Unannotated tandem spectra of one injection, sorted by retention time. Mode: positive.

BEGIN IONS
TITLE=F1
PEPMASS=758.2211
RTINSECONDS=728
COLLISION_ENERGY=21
111.1479 2
115.9829 3
127.0528 2
149.0449 9
167.0547 3
184.0733 11
221.0846 6
225.0432 5
239.0948 3
281.0512 14
299.0620 26
303.3746 2
332.0174 2
341.0176 7
355.0700 9
359.0281 11
393.0721 2
393.1100 2
415.0370 10
429.0888 8
503.1076 9
758.2216 100
END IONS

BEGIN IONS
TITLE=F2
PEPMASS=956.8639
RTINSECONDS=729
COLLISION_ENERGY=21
109.8902 45
161.1929 48
184.0730 100
275.3210 43
391.3372 42
493.6971 49
521.4457 42
564.7512 43
730.6597 45
745.6484 45
802.5159 48
906.6041 46
END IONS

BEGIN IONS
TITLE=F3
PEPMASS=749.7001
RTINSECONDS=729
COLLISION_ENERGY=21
88.1120 100
END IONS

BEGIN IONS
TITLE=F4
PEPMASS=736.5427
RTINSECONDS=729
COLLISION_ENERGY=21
121.9396 3
202.0675 3
204.7663 3
413.2664 3
495.2653 3
524.5406 3
551.3263 8
607.3937 13
640.8290 3
663.4502 15
667.5323 3
736.5420 100
END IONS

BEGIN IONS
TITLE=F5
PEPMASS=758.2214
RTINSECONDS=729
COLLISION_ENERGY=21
117.9099 16
149.0451 34
150.9242 14
184.0732 100
221.0847 18
281.0515 40
282.0507 22
299.0623 59
300.0627 33
307.6681 13
355.0703 28
356.0707 26
359.0282 46
360.0297 20
416.0367 16
429.0906 19
430.0912 14
504.1086 40
END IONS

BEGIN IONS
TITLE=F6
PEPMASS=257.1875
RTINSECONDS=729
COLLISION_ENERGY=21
51.0342 1
75.9186 1
98.9545 1
115.0148 1
121.9109 1
148.9580 1
152.1904 1
194.0098 1
195.0122 3
216.2468 1
236.8905 1
239.2982 1
257.1876 100
END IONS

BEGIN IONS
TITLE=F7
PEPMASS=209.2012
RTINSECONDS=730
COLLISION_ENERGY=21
149.0232 4
167.0341 1
209.2010 100
END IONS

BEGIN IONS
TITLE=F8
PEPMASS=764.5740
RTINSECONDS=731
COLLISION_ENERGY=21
102.1277 100
764.5741 35
END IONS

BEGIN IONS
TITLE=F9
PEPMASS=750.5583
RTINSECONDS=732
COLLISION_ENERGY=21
88.1121 100
750.5583 56
END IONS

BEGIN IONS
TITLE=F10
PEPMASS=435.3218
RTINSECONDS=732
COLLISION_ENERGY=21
61.9765 27
129.0058 27
191.7812 34
395.0269 33
435.3249 100
END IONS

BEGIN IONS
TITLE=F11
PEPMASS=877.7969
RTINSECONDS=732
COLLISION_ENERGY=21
109.1010 3
167.9659 2
202.0898 3
212.9059 2
265.2525 3
383.1036 2
568.1848 2
577.5192 23
578.5225 42
603.5337 8
604.5394 20
763.0504 2
877.8021 100
END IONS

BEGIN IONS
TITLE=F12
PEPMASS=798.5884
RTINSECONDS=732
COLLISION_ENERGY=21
137.8467 20
203.0856 100
304.3287 16
321.1567 19
481.7212 16
644.3467 23
700.2264 21
796.4517 18
END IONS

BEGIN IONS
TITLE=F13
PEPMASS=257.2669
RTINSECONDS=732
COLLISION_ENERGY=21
99.9778 1
161.1319 1
190.0920 1
195.0125 2
196.0056 1
215.1638 1
238.0496 1
257.2667 100
END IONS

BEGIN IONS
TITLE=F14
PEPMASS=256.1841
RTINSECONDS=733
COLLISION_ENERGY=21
125.1073 1
194.0093 5
256.1841 100
END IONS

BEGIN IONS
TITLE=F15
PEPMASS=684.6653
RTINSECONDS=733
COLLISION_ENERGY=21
73.0469 23
83.9917 11
85.8665 12
221.0835 23
225.0429 13
239.0948 26
245.0894 11
281.0498 15
285.0096 12
299.0614 19
341.0183 34
344.7166 12
355.0701 79
359.0279 72
360.0289 14
429.0888 100
430.0908 27
END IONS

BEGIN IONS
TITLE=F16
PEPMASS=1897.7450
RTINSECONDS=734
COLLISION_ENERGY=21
279.2292 12
647.5734 100
648.5768 53
1272.1577 34
1273.1616 70
1274.1628 8
END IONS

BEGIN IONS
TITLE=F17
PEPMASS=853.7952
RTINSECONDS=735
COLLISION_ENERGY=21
97.1011 4
169.1664 3
418.4990 3
550.4942 4
551.4990 7
552.5018 17
553.5093 20
554.5118 17
577.5199 4
578.5223 25
579.5248 41
580.5295 34
581.5416 6
582.5443 4
731.3597 3
853.7975 100
END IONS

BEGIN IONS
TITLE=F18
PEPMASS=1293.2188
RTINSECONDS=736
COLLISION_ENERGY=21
147.1170 4
161.1325 5
175.1480 2
243.2112 2
369.3517 100
370.3256 3
370.3552 50
668.6328 10
669.6378 14
END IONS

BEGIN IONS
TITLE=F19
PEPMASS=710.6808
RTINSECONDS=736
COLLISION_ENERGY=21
102.1279 46
146.0192 31
234.2194 38
424.7657 33
710.6818 100
END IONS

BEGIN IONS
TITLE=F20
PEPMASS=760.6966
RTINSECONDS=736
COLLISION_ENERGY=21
102.1276 6
123.8848 4
167.0105 3
176.8841 3
184.0732 100
195.8944 4
208.2667 4
221.0856 5
271.9270 4
281.0515 9
299.0612 9
300.0645 6
301.0598 6
341.0186 5
353.4020 4
355.0711 6
359.0296 6
370.3534 5
415.0352 6
431.0860 7
541.7181 4
760.6952 15
END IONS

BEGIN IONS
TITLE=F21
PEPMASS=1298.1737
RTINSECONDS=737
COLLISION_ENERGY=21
305.2451 12
647.5735 9
648.5762 8
673.5889 100
674.5920 96
675.5958 6
END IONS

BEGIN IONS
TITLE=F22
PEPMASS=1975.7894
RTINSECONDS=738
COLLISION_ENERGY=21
305.2451 10
306.2478 2
673.5889 100
674.5925 50
675.5961 2
1324.1896 14
1325.1927 26
1326.1943 2
END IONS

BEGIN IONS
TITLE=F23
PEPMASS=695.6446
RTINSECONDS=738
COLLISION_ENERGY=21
102.1277 100
168.1573 28
333.7392 33
338.2971 30
356.8615 25
END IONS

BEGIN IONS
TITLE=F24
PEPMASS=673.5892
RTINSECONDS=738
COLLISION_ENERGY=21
305.2450 79
306.2488 100
307.2516 42
370.3549 17
371.3600 12
397.3372 8
411.3179 10
481.2529 9
529.2513 10
561.6616 10
578.3750 8
600.9955 9
END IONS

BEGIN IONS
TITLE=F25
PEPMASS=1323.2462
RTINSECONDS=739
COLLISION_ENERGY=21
305.2451 8
369.3517 4
370.3553 4
371.3584 3
673.5890 100
END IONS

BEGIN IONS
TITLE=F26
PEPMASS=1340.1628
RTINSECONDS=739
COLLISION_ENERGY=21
203.2143 4
334.2991 4
689.5630 100
690.5664 85
797.6260 6
927.1835 5
954.0931 5
END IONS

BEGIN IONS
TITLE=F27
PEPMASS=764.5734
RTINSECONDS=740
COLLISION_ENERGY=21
102.1277 100
764.5741 34
END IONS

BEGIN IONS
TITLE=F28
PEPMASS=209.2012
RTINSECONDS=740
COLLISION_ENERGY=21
149.0232 5
167.0337 1
209.2010 100
END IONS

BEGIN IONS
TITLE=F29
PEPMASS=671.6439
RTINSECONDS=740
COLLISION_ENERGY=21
156.0186 21
205.9389 20
226.0415 21
369.3514 25
370.3537 51
371.3595 100
372.3621 33
381.4081 18
543.1386 22
619.8439 24
END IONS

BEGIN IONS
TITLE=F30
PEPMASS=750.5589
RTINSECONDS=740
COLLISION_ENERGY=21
88.1120 100
750.5576 57
END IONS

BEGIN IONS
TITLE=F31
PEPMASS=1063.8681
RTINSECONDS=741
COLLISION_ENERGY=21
301.1415 4
413.2661 100
414.2702 4
END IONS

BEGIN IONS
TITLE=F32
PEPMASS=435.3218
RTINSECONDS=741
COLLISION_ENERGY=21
71.9642 20
108.9796 20
130.8507 20
134.8850 24
153.0538 21
223.9186 24
226.1360 22
435.3239 100
END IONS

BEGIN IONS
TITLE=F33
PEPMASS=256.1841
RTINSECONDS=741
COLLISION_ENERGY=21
125.1074 1
194.0093 5
256.1841 100
END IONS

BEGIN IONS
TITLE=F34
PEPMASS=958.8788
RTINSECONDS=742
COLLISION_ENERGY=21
102.1282 3
105.0475 2
120.8606 2
136.1452 2
232.0174 2
299.7247 2
302.8041 2
587.2597 3
912.0439 3
958.8859 100
END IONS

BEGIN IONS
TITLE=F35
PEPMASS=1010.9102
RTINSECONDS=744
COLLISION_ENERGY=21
118.9680 5
153.0255 4
158.8936 5
169.0638 5
184.0731 6
204.9000 5
273.2816 6
334.6852 4
466.6642 5
475.6572 5
498.8060 5
541.5908 5
791.2476 5
1010.9149 100
END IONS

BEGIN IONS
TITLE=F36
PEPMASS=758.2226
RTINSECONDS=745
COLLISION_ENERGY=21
80.9477 6
95.0263 3
142.0068 3
149.0449 9
184.0733 12
221.0841 5
225.0423 4
239.0945 4
281.0512 11
295.2285 3
299.0616 29
341.0166 4
344.9756 5
355.0698 15
359.0284 17
405.9723 3
415.0365 10
426.6670 3
429.0877 12
503.1054 12
617.9982 3
758.2209 100
END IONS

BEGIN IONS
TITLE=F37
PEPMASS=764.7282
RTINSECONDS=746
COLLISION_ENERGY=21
88.1120 7
102.1276 100
END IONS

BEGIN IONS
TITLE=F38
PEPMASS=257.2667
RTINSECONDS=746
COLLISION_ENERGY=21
101.0979 1
194.0093 1
195.0123 3
196.0054 1
257.2668 100
END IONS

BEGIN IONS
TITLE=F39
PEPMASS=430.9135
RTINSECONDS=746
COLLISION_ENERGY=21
60.0809 6
64.9775 14
66.9502 4
98.9842 5
101.8848 4
114.1267 3
127.0235 3
144.9280 3
154.1447 4
158.9640 100
420.0178 3
430.9148 15
END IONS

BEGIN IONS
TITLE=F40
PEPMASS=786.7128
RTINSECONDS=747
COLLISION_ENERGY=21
131.9859 9
184.0730 100
380.2130 8
END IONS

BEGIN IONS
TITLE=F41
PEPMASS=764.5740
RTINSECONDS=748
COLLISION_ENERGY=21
88.1120 6
102.1276 100
764.5739 37
END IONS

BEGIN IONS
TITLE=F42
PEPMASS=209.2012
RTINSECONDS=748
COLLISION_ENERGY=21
149.0233 4
209.2011 100
END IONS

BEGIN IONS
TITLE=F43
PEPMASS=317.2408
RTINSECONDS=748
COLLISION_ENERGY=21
64.9060 10
102.1276 100
142.9961 9
197.0095 11
END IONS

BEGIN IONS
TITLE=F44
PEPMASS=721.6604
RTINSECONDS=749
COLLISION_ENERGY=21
98.9735 18
315.0859 19
370.0498 20
495.2652 39
551.3289 62
607.3920 70
663.4559 100
671.7480 20
END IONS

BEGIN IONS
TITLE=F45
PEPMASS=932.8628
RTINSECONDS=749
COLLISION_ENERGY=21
103.9629 4
196.7934 4
202.0898 7
510.6697 4
542.2573 4
902.3503 4
932.8702 100
END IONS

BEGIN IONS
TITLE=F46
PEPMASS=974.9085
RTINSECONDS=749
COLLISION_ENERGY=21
102.1277 100
138.8800 3
158.9639 4
434.8394 3
490.7057 3
869.0994 3
908.2096 3
974.9085 58
END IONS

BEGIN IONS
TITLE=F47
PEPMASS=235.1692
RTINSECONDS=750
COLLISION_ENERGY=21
59.9482 1
95.9817 1
132.8236 1
179.1070 2
203.0856 7
235.1690 100
END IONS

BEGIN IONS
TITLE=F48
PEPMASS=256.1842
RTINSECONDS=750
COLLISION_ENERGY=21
88.0757 1
125.1073 1
194.0093 5
256.1841 100
END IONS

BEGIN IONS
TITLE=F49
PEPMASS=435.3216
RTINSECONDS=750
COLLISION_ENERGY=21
52.0651 26
173.1286 27
242.0780 27
435.3253 100
END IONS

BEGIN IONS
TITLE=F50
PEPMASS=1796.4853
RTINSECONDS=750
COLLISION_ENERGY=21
207.0308 9
221.0843 100
222.0848 19
225.0431 63
226.0435 13
239.0950 52
281.0519 38
285.0094 14
295.1021 15
299.0616 64
300.0623 17
301.0581 10
324.9865 10
341.0169 30
342.0178 10
355.0698 78
356.0717 34
357.0678 20
359.0275 40
360.0288 10
415.0367 17
429.0865 37
430.0882 21
431.0870 12
520.0078 10
523.3057 9
1780.4497 11
1796.4753 41
END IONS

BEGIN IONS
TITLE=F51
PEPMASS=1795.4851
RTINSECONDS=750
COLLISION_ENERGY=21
156.1590 2
209.8058 2
221.0845 23
222.0850 3
225.0427 17
239.0947 7
281.0507 15
282.0512 2
285.0099 4
295.1030 4
299.0613 13
333.7528 2
341.0165 5
355.0698 20
356.0699 5
359.0286 10
369.1225 2
378.1412 2
380.7000 2
415.0367 6
416.0370 2
429.0887 11
430.0863 3
503.1045 3
570.9561 2
1778.4863 2
1779.7914 2
1795.4843 100
END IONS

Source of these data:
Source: Homo sapiens; human cytomegalovirus
Instrument: Thermo Orbitrap Exploris 240
Preparation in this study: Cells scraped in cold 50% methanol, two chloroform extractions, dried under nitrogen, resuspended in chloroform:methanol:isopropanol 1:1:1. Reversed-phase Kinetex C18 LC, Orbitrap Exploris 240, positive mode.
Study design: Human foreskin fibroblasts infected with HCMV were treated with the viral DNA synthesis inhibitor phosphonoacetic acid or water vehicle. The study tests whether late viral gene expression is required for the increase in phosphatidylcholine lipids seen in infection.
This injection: material: cultured primary fibroblast cells; dose: 100 ug/mL; method: positive mode, reversed phase C18; strain: primary human foreskin fibroblasts (HFF); treatment: HCMV infection with phosphonoacetic acid; time: 72 hours post infection
Data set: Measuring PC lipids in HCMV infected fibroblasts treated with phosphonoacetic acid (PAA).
